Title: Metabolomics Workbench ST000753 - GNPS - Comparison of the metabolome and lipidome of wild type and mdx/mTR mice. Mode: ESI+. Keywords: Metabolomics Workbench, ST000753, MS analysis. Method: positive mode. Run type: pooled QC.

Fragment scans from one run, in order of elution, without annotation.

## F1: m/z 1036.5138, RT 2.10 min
m/z (Th) | INTENSITY
----- | -----
119.0855 | 3
235.1455 | 1
263.1277 | 2
307.1189 | 3
397.1981 | 6
411.1813 | 3
489.2151 | 1
506.3643 | 1
531.2743 | 100
547.2689 | 1
548.2988 | 54
1036.5089 | 47

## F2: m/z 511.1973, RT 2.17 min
m/z (Th) | INTENSITY
----- | -----
86.0975 | 1
104.1059 | 3
105.1115 | 1
125.0012 | 1
184.0726 | 17
185.0746 | 4
293.1900 | 1
325.2229 | 1
328.2857 | 1
328.2980 | 1
455.1349 | 28
476.2240 | 1
492.3503 | 1
493.3444 | 9
494.2351 | 1
511.1977 | 100

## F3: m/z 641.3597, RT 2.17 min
m/z (Th) | INTENSITY
----- | -----
59.0633 | 1
110.0626 | 1
110.1048 | 2
111.0913 | 41
119.0909 | 1
153.1420 | 2
301.1306 | 1
301.1530 | 3
327.2903 | 1
363.1557 | 1
363.2499 | 1
363.3158 | 6
464.3242 | 2
464.3528 | 2
521.2539 | 2
531.2619 | 2
531.2756 | 1
581.1361 | 2
581.1862 | 2
605.3632 | 2
605.3742 | 2
639.3088 | 3
641.3592 | 100

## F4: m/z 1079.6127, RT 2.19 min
m/z (Th) | INTENSITY
----- | -----
119.0855 | 5
133.0643 | 1
235.1476 | 1
263.1277 | 3
307.1162 | 3
397.1994 | 7
398.2051 | 4
411.1811 | 3
412.1804 | 1
531.2742 | 98
532.2774 | 100
548.3001 | 41
549.3030 | 42
590.3306 | 3
591.3322 | 2

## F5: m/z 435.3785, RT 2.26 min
m/z (Th) | INTENSITY
----- | -----
59.0630 | 22
80.9480 | 2
103.1335 | 4
139.0830 | 1
149.0211 | 3
151.1089 | 1
157.0813 | 1
157.1282 | 1
165.0301 | 1
183.0415 | 6
228.9928 | 9
287.2100 | 3
295.1902 | 7
295.2102 | 3
313.2830 | 2
353.1588 | 5
353.2252 | 2
353.2451 | 3
356.3489 | 2
377.1981 | 20
377.2475 | 8
377.2927 | 3
403.3090 | 5
417.3248 | 1
417.3522 | 9
418.2797 | 4
418.3268 | 7
435.3774 | 100

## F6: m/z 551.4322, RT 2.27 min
m/z (Th) | INTENSITY
----- | -----
119.0848 | 9
120.0890 | 5
133.0659 | 3
135.0777 | 1
184.0722 | 5
185.0771 | 2
235.1507 | 2
237.1656 | 3
238.1600 | 5
238.1672 | 3
263.1275 | 1
279.1259 | 2
280.1213 | 1
295.1933 | 90
298.1247 | 2
309.1200 | 2
309.1456 | 2
310.1445 | 1
313.2031 | 5
400.2056 | 3
414.1975 | 5
449.3506 | 1
491.1424 | 2
491.1741 | 3
491.2541 | 2
491.3057 | 1
534.2919 | 43
551.4324 | 100

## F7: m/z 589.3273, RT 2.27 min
m/z (Th) | INTENSITY
----- | -----
59.0632 | 11
311.2558 | 2
459.2975 | 1
531.2666 | 1
587.4509 | 1
589.3268 | 100

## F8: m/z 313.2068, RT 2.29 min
m/z (Th) | INTENSITY
----- | -----
59.0635 | 3
60.0443 | 1
65.0401 | 1
83.0846 | 1
91.0558 | 48
121.0277 | 2
123.1202 | 2
128.0632 | 1
149.0234 | 77
168.1013 | 1
176.1081 | 2
205.0851 | 27
215.1839 | 1
235.1466 | 3
239.0774 | 4
245.2333 | 2
257.2517 | 1
278.1398 | 2
281.2332 | 2
281.2509 | 4
295.1949 | 100
295.2620 | 3
296.2078 | 1
296.2624 | 2
313.2110 | 21

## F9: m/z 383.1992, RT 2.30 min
m/z (Th) | INTENSITY
----- | -----
55.0565 | 1
57.0737 | 1
81.0684 | 1
83.0485 | 2
95.0866 | 1
119.0840 | 6
147.0838 | 1
147.1183 | 2
157.1047 | 1
159.0170 | 2
159.0276 | 1
195.0424 | 1
211.0490 | 2
215.0793 | 1
247.2477 | 1
249.1466 | 1
265.1418 | 1
267.1137 | 1
283.1485 | 1
301.1391 | 15
301.2114 | 7
323.1777 | 2
323.2170 | 1
327.1346 | 1
365.3101 | 1
383.2000 | 100

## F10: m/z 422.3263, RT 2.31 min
m/z (Th) | INTENSITY
----- | -----
109.0992 | 5
119.0856 | 6
121.1010 | 6
131.0854 | 8
133.1015 | 10
135.1180 | 8
143.0866 | 9
145.1005 | 7
147.1171 | 7
149.0228 | 8
159.1175 | 8
161.1329 | 10
171.1134 | 5
173.1310 | 14
175.1498 | 10
187.1473 | 6
201.1671 | 10
215.1779 | 11
225.1638 | 5
243.1700 | 5
295.2448 | 12
313.2547 | 53
321.2065 | 8
331.2578 | 6
387.2839 | 16
387.3123 | 6
405.3014 | 100
422.3306 | 91

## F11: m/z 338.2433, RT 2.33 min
m/z (Th) | INTENSITY
----- | -----
59.0628 | 100
60.0648 | 13
60.0840 | 14
97.0655 | 3
105.0753 | 2
113.0670 | 3
149.0221 | 7
171.0797 | 2
205.0824 | 1
275.1992 | 4
278.9464 | 4
279.1445 | 1
279.1622 | 3
320.3134 | 5
321.1589 | 6
321.1931 | 5
321.2475 | 6
321.2766 | 2

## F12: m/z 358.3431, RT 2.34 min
m/z (Th) | INTENSITY
----- | -----
59.0627 | 77
77.0400 | 1
152.0571 | 2
177.1284 | 1
247.0473 | 1
256.9641 | 9
265.0698 | 1
297.9433 | 1
309.2852 | 1
317.2265 | 1
323.2928 | 4
340.3600 | 2
341.0697 | 1
341.0946 | 50
341.1729 | 4
341.1990 | 2
341.2433 | 2
341.2801 | 4
341.3076 | 2
341.3307 | 1
358.3416 | 100

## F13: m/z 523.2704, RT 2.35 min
m/z (Th) | INTENSITY
----- | -----
59.0635 | 9
132.1132 | 1
133.0835 | 1
184.0765 | 2
223.1458 | 1
235.1431 | 1
237.1559 | 2
295.1858 | 1
313.2720 | 1
331.1479 | 3
403.1947 | 1
403.2117 | 2
463.1297 | 1
463.3044 | 4
523.2726 | 100

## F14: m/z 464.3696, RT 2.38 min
m/z (Th) | INTENSITY
----- | -----
59.0634 | 2
74.0975 | 41
88.1165 | 2
109.1033 | 2
149.0222 | 5
171.1383 | 7
198.0518 | 2
215.1357 | 2
279.1570 | 3
292.2982 | 2
292.3132 | 3
301.1343 | 1
310.3158 | 11
321.2115 | 1
343.0154 | 1
363.1873 | 2
390.2752 | 3
390.3030 | 3
404.2085 | 16
404.2269 | 14
406.2891 | 2
423.2098 | 2
429.3116 | 6
446.2726 | 2
446.2934 | 10
447.3085 | 7
447.3645 | 2
464.3727 | 100

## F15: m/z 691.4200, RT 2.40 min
m/z (Th) | INTENSITY
----- | -----
301.1388 | 32
413.2650 | 100
691.4163 | 48

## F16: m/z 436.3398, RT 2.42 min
m/z (Th) | INTENSITY
----- | -----
71.0853 | 1
88.1140 | 2
113.1303 | 2
121.0442 | 1
127.1155 | 5
138.0233 | 2
149.0203 | 19
167.0344 | 15
206.9750 | 3
240.1561 | 3
261.0477 | 1
261.1560 | 2
269.2268 | 1
336.1892 | 2
377.1158 | 4
377.1418 | 7
391.2805 | 44
391.3086 | 3
395.2332 | 5
401.2664 | 5
419.3267 | 10
419.3389 | 1
419.3819 | 11
436.3452 | 100

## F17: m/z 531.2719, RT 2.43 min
m/z (Th) | INTENSITY
----- | -----
91.0551 | 1
104.1057 | 1
111.0465 | 1
117.0641 | 1
119.0858 | 36
133.0637 | 8
135.0802 | 1
161.0197 | 1
205.0810 | 1
207.1081 | 1
235.1472 | 3
237.1554 | 1
243.1013 | 1
263.1257 | 5
279.1143 | 1
307.1167 | 4
348.3205 | 1
397.2060 | 9
411.1777 | 5
428.2801 | 1
471.3093 | 3
472.3095 | 11
514.3995 | 1
531.2720 | 100

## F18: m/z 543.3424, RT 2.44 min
m/z (Th) | INTENSITY
----- | -----
59.0622 | 2
89.0681 | 1
90.0603 | 1
104.1063 | 6
131.0773 | 1
133.0908 | 1
162.9422 | 1
240.1066 | 1
265.1199 | 1
316.9545 | 1
327.2053 | 3
328.1967 | 1
329.2059 | 3
329.2242 | 1
330.2003 | 1
330.2125 | 2
341.3161 | 2
343.6509 | 1
395.1850 | 3
447.2216 | 1
459.2195 | 4
459.2510 | 1
483.1862 | 1
506.3681 | 12
513.7990 | 5
526.4026 | 1
526.4291 | 2
543.3441 | 100

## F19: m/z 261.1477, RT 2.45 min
m/z (Th) | INTENSITY
----- | -----
59.0613 | 3
98.9761 | 100
140.0023 | 16
141.0400 | 21
159.0022 | 11
159.0343 | 22
160.0308 | 11
200.9660 | 19
202.1121 | 19
226.1783 | 13

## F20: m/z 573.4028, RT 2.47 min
m/z (Th) | INTENSITY
----- | -----
59.0630 | 34
104.1091 | 12
149.0686 | 5
279.1530 | 9
301.1351 | 5
385.2862 | 51
397.2992 | 8
426.3322 | 3
443.2539 | 9
497.3447 | 35
514.3068 | 100
515.3488 | 48
535.2631 | 13
556.3542 | 3

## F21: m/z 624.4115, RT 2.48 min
m/z (Th) | INTENSITY
----- | -----
59.0628 | 12
149.0212 | 1
279.1613 | 1
296.9456 | 1
309.1514 | 1
345.2707 | 1
392.2835 | 1
392.3018 | 1
425.3329 | 2
435.3053 | 1
436.3056 | 1
436.3208 | 3
443.2465 | 2
461.2676 | 3
504.3012 | 2
504.3456 | 1
520.2542 | 2
524.3654 | 5
526.3858 | 2
542.2871 | 2
562.3132 | 10
562.3398 | 3
564.3262 | 3
566.3831 | 1
607.2501 | 2
624.4150 | 100

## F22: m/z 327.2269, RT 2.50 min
m/z (Th) | INTENSITY
----- | -----
59.0626 | 1
59.0658 | 1
62.0635 | 3
63.0680 | 2
69.0760 | 1
77.0391 | 1
83.0942 | 1
98.9851 | 8
152.0632 | 3
153.0661 | 1
153.0783 | 1
168.0500 | 1
174.9926 | 4
175.1494 | 2
215.0252 | 3
228.1010 | 2
233.0345 | 2
251.0057 | 5
251.0501 | 2
267.2660 | 1
309.2086 | 5
309.2940 | 2
309.3133 | 1
310.2790 | 7
327.2266 | 100

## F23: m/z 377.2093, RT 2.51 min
m/z (Th) | INTENSITY
----- | -----
62.0601 | 3
147.0205 | 2
149.0219 | 10
217.0475 | 4
240.1716 | 2
256.9674 | 33
261.0369 | 5
261.0431 | 3
279.0609 | 3
321.0212 | 5
334.1738 | 10
336.1865 | 100
336.2241 | 15
336.2920 | 9
342.2056 | 6
342.2932 | 12
342.3198 | 9
359.2152 | 2

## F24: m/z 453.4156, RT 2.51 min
m/z (Th) | INTENSITY
----- | -----
89.0601 | 16
90.0629 | 3
133.0860 | 25
134.0900 | 9
151.0989 | 3
152.1016 | 2
177.1122 | 5
178.1131 | 3
195.1229 | 3
221.1459 | 1
239.1483 | 100
240.1532 | 74
435.3943 | 2
436.3672 | 94

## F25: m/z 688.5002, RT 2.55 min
m/z (Th) | INTENSITY
----- | -----
55.0557 | 1
149.0241 | 2
150.0244 | 1
153.0868 | 1
171.1011 | 2
184.0725 | 5
227.1272 | 9
239.2523 | 1
279.1607 | 2
280.1591 | 2
309.2471 | 1
313.2797 | 1
392.2901 | 3
393.2978 | 1
397.2217 | 24
415.2308 | 20
470.2302 | 3
483.3712 | 31
483.4101 | 1
497.3765 | 1
503.3091 | 6
628.3197 | 1
653.4611 | 46
670.5027 | 1
671.4545 | 6
671.4807 | 8
671.5146 | 2
688.4912 | 100

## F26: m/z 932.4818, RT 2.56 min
m/z (Th) | INTENSITY
----- | -----
279.1597 | 2
525.1752 | 1
581.2396 | 10
637.3051 | 100
654.3318 | 56
932.4877 | 15

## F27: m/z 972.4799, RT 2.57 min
m/z (Th) | INTENSITY
----- | -----
525.1797 | 1
581.2421 | 13
637.3051 | 100
638.3105 | 4
654.3310 | 35
655.3380 | 1
972.4811 | 33

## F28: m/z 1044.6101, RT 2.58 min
m/z (Th) | INTENSITY
----- | -----
391.2847 | 7
391.3423 | 2
408.3671 | 5
581.2383 | 9
637.3043 | 100
654.3311 | 53
1044.6094 | 32

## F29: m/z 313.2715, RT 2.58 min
m/z (Th) | INTENSITY
----- | -----
57.0355 | 2
57.0738 | 8
65.0385 | 2
69.0726 | 4
71.0915 | 3
71.0951 | 1
81.0704 | 2
83.0846 | 1
85.0627 | 2
91.0547 | 74
97.0984 | 4
109.0985 | 4
121.0239 | 5
122.0649 | 3
123.1161 | 2
139.1064 | 3
142.0828 | 4
149.0240 | 100
170.0476 | 4
205.0862 | 38
239.0677 | 18
240.1411 | 1
253.1459 | 2
257.2407 | 5
257.2558 | 3
277.2261 | 4
281.2485 | 5
295.2490 | 5

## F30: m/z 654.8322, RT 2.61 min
m/z (Th) | INTENSITY
----- | -----
337.0236 | 5
393.0858 | 5
469.1154 | 3
525.1803 | 15
526.1808 | 2
581.2426 | 54
582.2458 | 9
637.3047 | 100
638.3101 | 34
654.8316 | 3
